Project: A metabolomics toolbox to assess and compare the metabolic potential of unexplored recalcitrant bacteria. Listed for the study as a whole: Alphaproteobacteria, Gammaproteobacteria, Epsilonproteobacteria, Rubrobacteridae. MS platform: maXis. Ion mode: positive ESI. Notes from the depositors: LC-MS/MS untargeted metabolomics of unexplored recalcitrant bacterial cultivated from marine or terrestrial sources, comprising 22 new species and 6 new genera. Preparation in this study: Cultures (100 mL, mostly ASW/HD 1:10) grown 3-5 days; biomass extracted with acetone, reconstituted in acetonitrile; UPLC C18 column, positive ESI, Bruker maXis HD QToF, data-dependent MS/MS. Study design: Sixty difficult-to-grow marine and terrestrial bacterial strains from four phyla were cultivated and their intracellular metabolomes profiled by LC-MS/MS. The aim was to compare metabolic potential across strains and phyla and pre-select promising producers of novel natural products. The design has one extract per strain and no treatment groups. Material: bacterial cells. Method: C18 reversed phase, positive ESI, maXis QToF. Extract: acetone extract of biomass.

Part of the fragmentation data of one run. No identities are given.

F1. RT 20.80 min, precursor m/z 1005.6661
No.,m/z,int [%]
1,309.2801,1
2,605.3170,1
3,749.4312,1
4,815.5504,2
5,816.5565,1
6,833.5607,1
7,887.5745,5
8,888.5778,3
9,889.5808,1
10,902.5911,1
11,915.6064,1
12,929.6221,1
13,957.6481,1
14,1003.6569,4
15,1005.6686,100

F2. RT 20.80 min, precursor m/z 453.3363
No.,m/z,int [%]
1,301.1426,13
2,395.3700,3
3,413.2685,77
4,414.2723,18
5,451.3409,21
6,453.3358,100

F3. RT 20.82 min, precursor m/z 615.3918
No.,m/z,int [%]
1,81.0704,1
2,199.1340,3
3,283.2651,1
4,309.2801,3
5,310.2845,1
6,612.8873,1
7,613.3961,1
8,613.4288,4
9,615.3920,100

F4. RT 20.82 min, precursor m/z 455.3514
No.,m/z,int [%]
1,301.1421,2
2,395.3681,1
3,413.2685,7
4,414.2719,2
5,453.3361,12
6,453.5240,2
7,455.3514,100

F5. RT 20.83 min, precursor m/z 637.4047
No.,m/z,int [%]
1,95.0865,1
2,199.1343,2
3,309.2807,3
4,310.2833,1
5,606.4032,1
6,634.9006,1
7,635.4071,2
8,637.4056,100

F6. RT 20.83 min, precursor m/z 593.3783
No.,m/z,int [%]
1,109.1021,1
2,199.1343,3
3,200.1380,1
4,309.2800,3
5,310.2832,1
6,591.3848,1
7,593.3786,100

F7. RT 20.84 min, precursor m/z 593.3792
No.,m/z,int [%]
1,67.0547,1
2,109.1026,1
3,199.1342,4
4,200.1375,1
5,309.2809,4
6,310.2844,1
7,593.3790,100

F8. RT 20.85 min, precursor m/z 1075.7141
No.,m/z,int [%]
1,621.3458,1
2,749.4311,1
3,793.4558,3
4,794.4598,2
5,865.4771,1
6,903.6030,3
7,904.6061,1
8,1073.7002,4
9,1075.7141,100

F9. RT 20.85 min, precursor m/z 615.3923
No.,m/z,int [%]
1,199.1337,3
2,309.2803,3
3,310.2833,1
4,613.4307,3
5,615.3918,100

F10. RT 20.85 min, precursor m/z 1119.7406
No.,m/z,int [%]
1,665.3746,1
2,793.4594,1
3,837.4849,4
4,838.4879,2
5,839.4874,1
6,909.5071,1
7,923.5204,1
8,947.6308,4
9,948.6336,2
10,949.6358,1
11,1117.7345,3
12,1119.7410,100

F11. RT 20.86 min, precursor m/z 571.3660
No.,m/z,int [%]
1,89.0603,1
2,199.1338,4
3,200.1373,1
4,309.2804,4
5,310.2832,1
6,569.4039,2
7,571.3651,100

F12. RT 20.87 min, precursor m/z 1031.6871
No.,m/z,int [%]
1,749.4317,2
2,750.4359,1
3,821.4525,1
4,859.5801,1
5,860.5814,1
6,1029.6747,3
7,1031.6884,100

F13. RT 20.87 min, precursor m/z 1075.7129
No.,m/z,int [%]
1,621.3464,1
2,749.4301,1
3,793.4567,3
4,794.4612,1
5,865.4769,1
6,879.4951,1
7,903.6025,2
8,904.6071,1
9,1073.7010,3
10,1075.7130,100

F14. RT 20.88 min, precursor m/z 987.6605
No.,m/z,int [%]
1,705.4033,1
2,815.5495,1
3,985.6463,4
4,987.6606,100

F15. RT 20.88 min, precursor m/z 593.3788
No.,m/z,int [%]
1,133.0873,1
2,199.1338,3
3,239.1670,1
4,309.2801,3
5,310.2820,1
6,591.3756,1
7,591.8787,1
8,593.3775,100

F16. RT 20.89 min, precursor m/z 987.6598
No.,m/z,int [%]
1,705.4034,1
2,777.4264,1
3,815.5504,1
4,985.6461,2
5,987.6609,100

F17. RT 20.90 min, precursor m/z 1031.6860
No.,m/z,int [%]
1,749.4307,2
2,750.4332,1
3,821.4510,1
4,835.4699,1
5,859.5775,1
6,860.5795,1
7,1029.6765,2
8,1031.6879,100

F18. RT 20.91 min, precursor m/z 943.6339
No.,m/z,int [%]
1,661.3784,1
2,941.6201,2
3,943.6349,100

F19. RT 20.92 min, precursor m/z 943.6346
No.,m/z,int [%]
1,661.3779,1
2,941.6189,2
3,943.6346,100

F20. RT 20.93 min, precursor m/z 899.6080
No.,m/z,int [%]
1,897.5927,3
2,899.6082,100

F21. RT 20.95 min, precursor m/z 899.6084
No.,m/z,int [%]
1,617.3525,1
2,897.5931,2
3,899.6083,100

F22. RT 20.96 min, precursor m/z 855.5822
No.,m/z,int [%]
1,309.2799,1
2,853.5674,3
3,855.5826,100

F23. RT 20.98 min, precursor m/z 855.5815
No.,m/z,int [%]
1,853.5653,2
2,855.5828,100

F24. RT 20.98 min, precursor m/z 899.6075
No.,m/z,int [%]
1,617.3541,1
2,897.5961,1
3,897.6286,2
4,899.6091,100

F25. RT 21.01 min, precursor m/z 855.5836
No.,m/z,int [%]
1,90.9768,1
2,226.9528,1
3,309.2803,1
4,651.3997,1
5,789.5341,1
6,853.5681,1
7,853.6016,1
8,855.5822,100

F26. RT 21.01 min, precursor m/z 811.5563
No.,m/z,int [%]
1,309.2798,1
2,809.5408,2
3,811.5557,100

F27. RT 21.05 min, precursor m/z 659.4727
No.,m/z,int [%]
1,657.4567,1
2,659.4740,100

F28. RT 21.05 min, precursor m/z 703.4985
No.,m/z,int [%]
1,419.2259,1
2,701.4822,2
3,703.4984,100

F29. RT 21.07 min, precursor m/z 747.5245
No.,m/z,int [%]
1,463.2526,1
2,745.5105,3
3,747.5264,100

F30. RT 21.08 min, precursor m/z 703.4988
No.,m/z,int [%]
1,419.2265,1
2,701.4824,2
3,703.5011,100

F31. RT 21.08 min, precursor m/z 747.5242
No.,m/z,int [%]
1,463.2526,1
2,745.5092,3
3,747.5253,100

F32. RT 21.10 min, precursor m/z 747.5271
No.,m/z,int [%]
1,463.2538,2
2,745.5103,2
3,747.5280,100

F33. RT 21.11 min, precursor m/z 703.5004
No.,m/z,int [%]
1,419.2273,1
2,701.4803,2
3,703.4995,100

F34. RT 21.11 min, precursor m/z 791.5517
No.,m/z,int [%]
1,507.2805,1
2,789.5357,2
3,791.5522,100

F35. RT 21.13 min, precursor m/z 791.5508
No.,m/z,int [%]
1,507.2795,2
2,508.2823,1
3,789.5349,2
4,791.5515,100

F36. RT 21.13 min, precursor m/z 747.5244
No.,m/z,int [%]
1,463.2532,1
2,745.5058,3
3,747.5266,100

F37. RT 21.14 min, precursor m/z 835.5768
No.,m/z,int [%]
1,551.3057,2
2,833.5622,2
3,835.5782,100

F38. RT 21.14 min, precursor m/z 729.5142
No.,m/z,int [%]
1,419.2268,1
2,729.5143,100

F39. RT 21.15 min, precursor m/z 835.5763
No.,m/z,int [%]
1,551.3049,2
2,552.3081,1
3,833.5596,2
4,835.5778,100

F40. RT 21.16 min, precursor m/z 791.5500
No.,m/z,int [%]
1,507.2795,2
2,789.5282,3
3,791.5516,100

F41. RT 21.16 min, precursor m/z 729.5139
No.,m/z,int [%]
1,419.2274,1
2,729.5147,100

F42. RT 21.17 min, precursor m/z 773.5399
No.,m/z,int [%]
1,463.2536,1
2,773.5412,100

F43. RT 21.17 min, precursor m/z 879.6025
No.,m/z,int [%]
1,595.3319,2
2,596.3354,1
3,877.5883,2
4,879.6047,100

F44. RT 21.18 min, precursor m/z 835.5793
No.,m/z,int [%]
1,551.3060,3
2,552.3113,1
3,833.5543,3
4,835.5790,100

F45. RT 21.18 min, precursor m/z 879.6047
No.,m/z,int [%]
1,595.3321,3
2,596.3352,1
3,877.5876,2
4,879.6050,100

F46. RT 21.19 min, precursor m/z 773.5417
No.,m/z,int [%]
1,463.2532,1
2,535.2744,1
3,773.5413,100

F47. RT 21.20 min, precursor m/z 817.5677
No.,m/z,int [%]
1,507.2786,1
2,579.2996,1
3,815.5610,1
4,816.0645,1
5,817.5670,100

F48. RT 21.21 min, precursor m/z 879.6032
No.,m/z,int [%]
1,551.3060,1
2,595.3317,3
3,596.3353,1
4,877.5813,3
5,879.6040,100

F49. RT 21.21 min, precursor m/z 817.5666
No.,m/z,int [%]
1,507.2796,2
2,579.3009,1
3,621.3466,1
4,815.5621,1
5,816.0637,1
6,817.5676,100

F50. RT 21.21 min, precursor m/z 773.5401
No.,m/z,int [%]
1,463.2534,1
2,773.5413,100

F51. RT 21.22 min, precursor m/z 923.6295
No.,m/z,int [%]
1,595.3325,1
2,639.3582,2
3,640.3618,1
4,921.6120,2
5,923.6309,100

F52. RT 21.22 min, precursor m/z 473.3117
No.,m/z,int [%]
1,311.2960,1
2,473.3101,100

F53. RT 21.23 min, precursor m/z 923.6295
No.,m/z,int [%]
1,639.3582,3
2,640.3614,1
3,921.6087,3
4,923.6308,100

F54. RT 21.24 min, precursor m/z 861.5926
No.,m/z,int [%]
1,551.3055,2
2,552.3095,1
3,623.3271,1
4,665.3745,1
5,861.5948,100

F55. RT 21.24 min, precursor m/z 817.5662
No.,m/z,int [%]
1,507.2795,1
2,579.2988,1
3,817.5677,100

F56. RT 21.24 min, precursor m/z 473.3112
No.,m/z,int [%]
1,311.2960,2
2,312.2996,1
3,473.3103,100

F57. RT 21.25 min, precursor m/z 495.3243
No.,m/z,int [%]
1,311.2965,1
2,495.3236,100

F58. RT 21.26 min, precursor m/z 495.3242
No.,m/z,int [%]
1,311.2965,1
2,495.3233,100

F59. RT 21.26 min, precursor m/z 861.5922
No.,m/z,int [%]
1,551.3058,2
2,552.3105,1
3,623.3275,1
4,665.3736,1
5,861.5935,100

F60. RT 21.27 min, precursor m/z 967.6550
No.,m/z,int [%]
1,683.3846,2
2,684.3881,1
3,965.6369,3
4,967.6572,100

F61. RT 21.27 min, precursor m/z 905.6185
No.,m/z,int [%]
1,595.3322,2
2,596.3364,1
3,667.3520,1
4,709.4000,1
5,905.6205,100

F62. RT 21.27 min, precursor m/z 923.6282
No.,m/z,int [%]
1,639.3578,2
2,921.5967,11
3,923.6303,100

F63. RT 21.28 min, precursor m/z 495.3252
No.,m/z,int [%]
1,311.2972,1
2,495.3234,100
